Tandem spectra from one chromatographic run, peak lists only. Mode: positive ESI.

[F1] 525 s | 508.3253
strong (>30%): 508.3242
weak (<5%): 128.9509 158.9628 337.3034 505.2954 505.3801

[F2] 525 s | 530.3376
strong (>30%): 530.3364
medium (5-30%): 200.9485
weak (<5%): 158.9622 190.9199 337.3135

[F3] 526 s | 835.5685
strong (>30%): 835.5684
weak (<5%): 158.9607 200.9500 226.9498 833.5529

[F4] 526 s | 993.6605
strong (>30%): 993.6616
weak (<5%): 158.9637 200.9491 226.9505 362.9184 378.9206 514.8880 791.5419

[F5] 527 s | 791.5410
strong (>30%): 791.5411
medium (5-30%): 789.5241
weak (<5%): 226.9488

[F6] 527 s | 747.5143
strong (>30%): 747.5152
weak (<5%): 200.9494

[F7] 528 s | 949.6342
strong (>30%): 949.6335
weak (<5%): 200.9494 226.9478 336.9243 947.6074

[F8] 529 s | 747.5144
strong (>30%): 747.5159
medium (5-30%): 200.9502 745.4983
weak (<5%): 158.9626 216.9192 226.9503 307.2584 336.9228 711.4235 724.7784 725.1072 725.4561 725.7748

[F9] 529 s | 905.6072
strong (>30%): 905.6074
medium (5-30%): 226.9483
weak (<5%): 90.9726 133.0817 158.9600 200.9483 216.9221 294.9333 362.9225 430.9149 566.8818 881.5339 881.8707 882.1937

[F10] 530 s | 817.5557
strong (>30%): 817.5557

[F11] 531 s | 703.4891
strong (>30%): 703.4913
medium (5-30%): 158.9626 226.9465 700.4352 701.4740
weak (<5%): 174.9482 294.9324 307.2630 430.9095 681.0868 681.4184

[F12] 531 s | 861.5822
strong (>30%): 861.5814
medium (5-30%): 226.9495
weak (<5%): 158.9596 200.9487 310.9237 320.8629 793.4762 796.5239 813.4877 837.5070 837.8464 838.1724 838.5153 859.5324

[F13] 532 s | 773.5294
strong (>30%): 773.5292
weak (<5%): 226.9468

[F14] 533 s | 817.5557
strong (>30%): 817.5537
medium (5-30%): 158.9617 200.9473 226.9477 793.4759 793.8105 794.1531 794.8132 814.5182
weak (<5%): 216.9190 352.8894 798.4962

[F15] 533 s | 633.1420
strong (>30%): 633.1426
weak (<5%): 158.9619 184.8828 218.9131 226.8712 226.9481 356.0692 357.0631 429.3277 631.4399 631.4680

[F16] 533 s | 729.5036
strong (>30%): 729.5035
weak (<5%): 320.8609 710.4382 727.4944

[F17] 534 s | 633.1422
strong (>30%): 633.1424
medium (5-30%): 158.9631 200.9487 226.9473 294.8602 429.3220 612.3837 615.8731 631.4448

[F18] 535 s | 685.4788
strong (>30%): 685.4772
weak (<5%): 90.9744 140.0637 158.9615 200.9488 216.9196 218.9143 226.9468 227.9512 307.2563 620.4061 681.7670 683.4240 683.9182

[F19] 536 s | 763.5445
strong (>30%): 763.5447
weak (<5%): 158.9610 200.9498 216.9172 226.9481 352.8922 420.8718 730.4771 730.9803 731.4713 739.4529 739.7971 740.1237 740.4583

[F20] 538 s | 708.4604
strong (>30%): 708.4605
medium (5-30%): 200.9483 226.9472
weak (<5%): 90.9731 158.9615 174.9488 320.8533 336.9200 675.4366 705.4213

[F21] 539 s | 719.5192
strong (>30%): 719.5206
medium (5-30%): 174.9492 200.9497 226.9499 686.4462 687.4513 696.0978
weak (<5%): 216.9201 252.8762 378.9104 388.8460 686.9645 695.4220 695.7537

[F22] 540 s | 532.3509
strong (>30%): 532.3516
medium (5-30%): 158.9612 190.9207 200.9490 530.3370
weak (<5%): 90.9725 226.9520 282.2707 530.8381

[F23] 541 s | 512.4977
strong (>30%): 256.2602 283.2592 510.3381 512.4968
medium (5-30%): 184.8843 257.2642 274.2719 284.2648 510.8392
weak (<5%): 88.0741 102.0887 228.2275 311.2879

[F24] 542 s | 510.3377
strong (>30%): 256.2596 283.2591 510.3396
medium (5-30%): 228.2296 257.2628 274.2707 284.2648 311.2885
weak (<5%): 88.0724 90.9743 102.0899 184.8838 226.9478 508.3245

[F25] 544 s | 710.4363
strong (>30%): 710.4374
medium (5-30%): 200.9466 310.8294 610.6849 611.0181 707.4478 707.9528 708.4593
weak (<5%): 158.9610 232.9102 497.3380 611.3566 666.4197 706.9426

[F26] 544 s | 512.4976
strong (>30%): 256.2593 283.2589 512.4962
medium (5-30%): 228.2278 257.2629 274.2704 284.2629
weak (<5%): 102.0904 184.8888 229.2312 311.2909 312.2893 509.3227 510.3306

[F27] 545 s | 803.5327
strong (>30%): 413.2601
medium (5-30%): 301.1369 414.2638
weak (<5%): 415.2670

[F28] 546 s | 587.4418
strong (>30%): 587.4426
medium (5-30%): 158.9600 184.8843 190.9219 200.9485 226.9433
weak (<5%): 244.8427 316.8628

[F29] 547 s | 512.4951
strong (>30%): 256.2596 283.2590 512.4972
medium (5-30%): 184.8866 228.2294 242.8477 257.2620 284.2623 311.2876
weak (<5%): 102.0907 128.9491 158.9597 258.2679 312.2950

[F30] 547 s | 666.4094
strong (>30%): 200.9488 663.4242 664.4329 666.4110
medium (5-30%): 158.9627 226.9462 311.2888 312.2942 497.3412 622.0546 631.8975 663.9224
weak (<5%): 336.9177 632.8943

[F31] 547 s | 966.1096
strong (>30%): 966.1087
medium (5-30%): 158.9595 226.9476 899.5658 900.0695
weak (<5%): 216.9175 307.2620 352.9098 420.8825 488.8905 816.4788 816.9832 900.5676 901.0720

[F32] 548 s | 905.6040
strong (>30%): 905.6051
medium (5-30%): 226.9477
weak (<5%): 158.9612 199.1671 200.9508 227.1940 362.9199 430.9081 472.8878 566.8853 877.5505 878.0560 901.5872 902.0804

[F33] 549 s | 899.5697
strong (>30%): 899.5676
medium (5-30%): 226.9466 750.4407 750.9421
weak (<5%): 158.9614 199.1665 200.9505 216.9220 307.2569 352.9060 420.8911 624.8880 751.4460 897.5897

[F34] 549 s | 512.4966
strong (>30%): 256.2586 283.2578 512.4955
medium (5-30%): 128.9515 228.2278 242.8460 252.8692 257.2641 274.2660 284.2626 311.2910
weak (<5%): 88.0758 90.9716 184.8829

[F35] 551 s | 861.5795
strong (>30%): 861.5777
weak (<5%): 158.9605 200.9485 226.9460 326.8918 833.5260

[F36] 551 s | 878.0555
strong (>30%): 878.0561
medium (5-30%): 200.9473 226.9467 728.4368
weak (<5%): 158.9599 336.9211 404.9038 472.8962 728.9371 729.4319 811.5090 812.0176 841.0428 876.5402

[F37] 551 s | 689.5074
strong (>30%): 686.4473 689.5079
medium (5-30%): 158.9588 216.9213 226.9462 686.9474 687.4517
weak (<5%): 140.0682 200.9490 352.8019 352.8978 685.9565 687.9594

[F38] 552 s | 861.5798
strong (>30%): 861.5761
medium (5-30%): 216.9195 226.9479
weak (<5%): 140.0638 158.9608 200.9467 320.8566 326.8950 388.8546 456.8289 524.8214 592.8053 833.5203 834.0236

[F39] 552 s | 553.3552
strong (>30%): 550.6171 553.3546
medium (5-30%): 90.9755 158.9590 216.9189 226.9481 551.6251
weak (<5%): 184.8782 226.8700

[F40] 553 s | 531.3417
strong (>30%): 200.9478 531.3432
medium (5-30%): 90.9736 140.0654 158.9603 184.8840 190.9188 226.9476 283.2643

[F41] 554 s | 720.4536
strong (>30%): 718.7700 720.4537
medium (5-30%): 158.9608 174.9482 200.9477 226.9466 227.1969 242.9359 310.9218 378.8192 378.9081 686.4460 686.9453 687.4567

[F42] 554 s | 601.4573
strong (>30%): 601.4556
medium (5-30%): 158.9617 200.9476 226.9494 598.3946 598.8909 599.4047
weak (<5%): 64.9767 90.9740 190.9180 216.9190 258.9122 336.9254 566.8623

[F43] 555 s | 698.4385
strong (>30%): 698.4403
medium (5-30%): 158.9594 226.9473
weak (<5%): 200.9478 216.9178 218.9192 227.1935 362.9177 664.4450 665.4364 674.7380 675.0763 675.4167 675.7410

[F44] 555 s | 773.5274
strong (>30%): 773.5267
weak (<5%): 90.9756 200.9487 226.9469 362.9166 748.1238

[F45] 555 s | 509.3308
strong (>30%): 90.9748 256.2601 283.2599
medium (5-30%): 158.9624 184.8849 228.2271 274.2689 311.2922 507.3079 509.3241

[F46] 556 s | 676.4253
strong (>30%): 676.4266
medium (5-30%): 200.9476 674.7470
weak (<5%): 158.9617 201.9529 218.9158 226.9486 227.1946 228.2011 336.9203 642.4198 656.0690

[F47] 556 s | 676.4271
strong (>30%): 676.4258
medium (5-30%): 200.9483 336.9240 674.7491
weak (<5%): 90.9732 158.9613 216.9179 226.9463 227.1932 404.9107 643.4203 656.4102

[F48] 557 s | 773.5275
strong (>30%): 226.9469 773.5286
medium (5-30%): 158.9603 200.9477
weak (<5%): 90.9732 242.9357 294.8554 294.9369 336.9195 362.8508 368.8806 378.9093 430.9038 742.4740

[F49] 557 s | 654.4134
strong (>30%): 654.4147
weak (<5%): 226.9495 227.1967

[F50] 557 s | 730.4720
strong (>30%): 158.9635 200.9511 226.9461 252.8712 320.8581 689.4241 704.4335 704.7600 705.4331
medium (5-30%): 216.9175 389.8473 727.4749

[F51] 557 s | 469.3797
strong (>30%): 469.3804
medium (5-30%): 200.9473
weak (<5%): 90.9750 184.8873

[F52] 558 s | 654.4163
strong (>30%): 654.4171
weak (<5%): 158.9604 200.9497 216.9185 226.9490 227.1967

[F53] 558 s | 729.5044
strong (>30%): 729.5048
weak (<5%): 90.9751 158.9625 200.9497 216.9230 226.9487 252.8730 320.8589 456.8318 632.4091 704.0983 704.4395 727.4674 727.9669

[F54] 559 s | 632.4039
strong (>30%): 632.4044
weak (<5%): 158.9624 226.9482 227.1977 612.3806

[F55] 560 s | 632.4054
strong (>30%): 632.4053
weak (<5%): 158.9618 226.9483 227.1989 612.3825

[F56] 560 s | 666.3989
strong (>30%): 632.4045 632.9084
medium (5-30%): 200.9485 226.9478 633.4053 633.9136 663.4267 664.4336
weak (<5%): 158.9604 216.9202 227.1978 311.2915 634.4139

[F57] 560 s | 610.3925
strong (>30%): 610.3923
weak (<5%): 158.9622 200.9497 226.9485 227.1983

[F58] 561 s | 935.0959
strong (>30%): 226.9479 935.0947
medium (5-30%): 158.9612 200.9508 216.9173 388.8508 394.8803 456.8405 524.8204 932.5916
weak (<5%): 326.8974 362.9268 592.8084 931.6273

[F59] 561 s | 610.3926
strong (>30%): 610.3926
weak (<5%): 200.9495 227.1985

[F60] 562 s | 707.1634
strong (>30%): 707.1636
medium (5-30%): 200.9498
weak (<5%): 158.9602 174.9518 216.9227 226.9523 242.9400 336.9260 378.8204 610.3889 610.8966 676.4393 676.9291 705.4347

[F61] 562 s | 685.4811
strong (>30%): 685.4819
medium (5-30%): 200.9522 216.9211 226.9486
weak (<5%): 90.9742 158.9597 218.9155 280.8984 355.0665 359.0269 588.3830 660.0782 660.7385 661.0794

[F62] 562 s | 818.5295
strong (>30%): 818.5287
medium (5-30%): 158.9603 200.9487 216.9198 226.9489 669.4062 669.9058
weak (<5%): 218.9181 310.9344 352.9057 378.9096 588.8760 670.4070 815.5569

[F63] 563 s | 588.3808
strong (>30%): 588.3802
weak (<5%): 227.1987

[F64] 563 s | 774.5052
strong (>30%): 774.5049
medium (5-30%): 226.9490 625.3818 625.8823
weak (<5%): 158.9615 200.9489 232.9157 294.9369 307.2628 336.9279 362.9242 588.8802 626.3901 626.8889

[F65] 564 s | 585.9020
strong (>30%): 227.1978
medium (5-30%): 128.9552 158.9616 184.8875 190.9233 200.9480 226.9486 228.2017 229.2057 242.8439 252.8731 488.2865 488.7892

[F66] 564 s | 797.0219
strong (>30%): 797.0187
medium (5-30%): 226.9490 730.4833 795.5139
weak (<5%): 90.9744 158.9615 200.9495 216.9184 252.8712 320.8651 388.8496 585.4018 647.3997 730.9857

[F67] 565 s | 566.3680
strong (>30%): 566.3679
weak (<5%): 227.1989

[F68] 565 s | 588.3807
strong (>30%): 588.3813
weak (<5%): 90.9754 184.8860 200.9494 216.9203 227.1994 228.1994 248.8766 252.8760 258.9078 320.8668

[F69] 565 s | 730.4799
strong (>30%): 730.4783
medium (5-30%): 581.3562 581.8575
weak (<5%): 158.9636 216.9230 226.9482 252.8735 307.2591 320.8631 388.8499 566.3677 566.8646 582.3616 582.8556

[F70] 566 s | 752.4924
strong (>30%): 752.4921
medium (5-30%): 216.9217 226.9491
weak (<5%): 158.9610 200.9489 218.9170 307.2603 352.8899 453.3179 541.3703 603.3641 603.8799 604.3681 750.9899

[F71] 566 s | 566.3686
strong (>30%): 566.3681
weak (<5%): 90.9757 158.9619 226.9489 227.1988

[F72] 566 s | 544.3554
strong (>30%): 544.3548
weak (<5%): 227.1993

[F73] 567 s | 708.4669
strong (>30%): 708.4672
medium (5-30%): 559.3432 559.8425
weak (<5%): 158.9646 200.9490 226.9518 232.9130 242.9377 307.2619 336.9271 544.3528 544.8530 560.3459 560.8451

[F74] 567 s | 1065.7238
strong (>30%): 1065.7229
weak (<5%): 227.1994

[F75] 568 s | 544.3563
strong (>30%): 544.3554
weak (<5%): 200.9516 227.1971

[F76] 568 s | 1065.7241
strong (>30%): 1065.7255
weak (<5%): 158.9630 200.9520 226.9491 227.2001

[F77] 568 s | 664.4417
strong (>30%): 664.4416
medium (5-30%): 515.3173 515.8164
weak (<5%): 90.9749 158.9622 184.8882 200.9509 226.9487 227.9532 321.2406 326.8961 388.8481 516.3210 516.8204

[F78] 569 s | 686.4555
strong (>30%): 686.4554
medium (5-30%): 216.9195 537.3361 537.8314
weak (<5%): 158.9619 200.9517 218.9176 226.9506 280.8912 497.3503 522.3481 538.3257 541.3601 683.9307

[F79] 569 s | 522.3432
strong (>30%): 522.3426
weak (<5%): 158.9597 184.8865 227.1979 252.8716 320.8597

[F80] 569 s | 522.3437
strong (>30%): 522.3427
weak (<5%): 184.8870 200.9499 227.2011 252.8737 320.8661

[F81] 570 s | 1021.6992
strong (>30%): 1021.6993
weak (<5%): 227.1999

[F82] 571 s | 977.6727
strong (>30%): 977.6733

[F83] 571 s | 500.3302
strong (>30%): 500.3303
medium (5-30%): 90.9760 158.9625 226.9493 252.8747
weak (<5%): 184.8876 185.8896 200.9520 227.2009 320.8719

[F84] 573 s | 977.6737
strong (>30%): 977.6729
weak (<5%): 158.9627 200.9500 226.9503 227.1989 362.9240 430.9099 933.6435

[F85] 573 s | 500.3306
strong (>30%): 90.9749 158.9622 226.9501
medium (5-30%): 184.8876 202.8977 226.8741 252.8725 320.8637 497.3881 500.3316

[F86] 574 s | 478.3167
strong (>30%): 478.3187
medium (5-30%): 80.9477 82.9439 158.9620 184.8858 216.9207 218.9174 227.2021 476.4157

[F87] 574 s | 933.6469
strong (>30%): 933.6470

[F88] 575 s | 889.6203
strong (>30%): 889.6207

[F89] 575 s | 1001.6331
strong (>30%): 933.6467 997.7135 998.7183
medium (5-30%): 158.9650 200.9520 226.9501 456.8365 524.8168 592.8052 889.6163 890.6252 934.6473 999.7297 1001.6378

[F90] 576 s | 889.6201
strong (>30%): 889.6208

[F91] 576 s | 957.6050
strong (>30%): 889.6199 890.6237
medium (5-30%): 891.6255 953.6873 954.6904 955.6956
weak (<5%): 226.9496 892.6353

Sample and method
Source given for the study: Marine Sediment
Instrument: impact
Method: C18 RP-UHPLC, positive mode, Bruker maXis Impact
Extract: 50% methanol
Material: marine reef sediment
Study: SEED Sediment Samples Dec 2018
Accession: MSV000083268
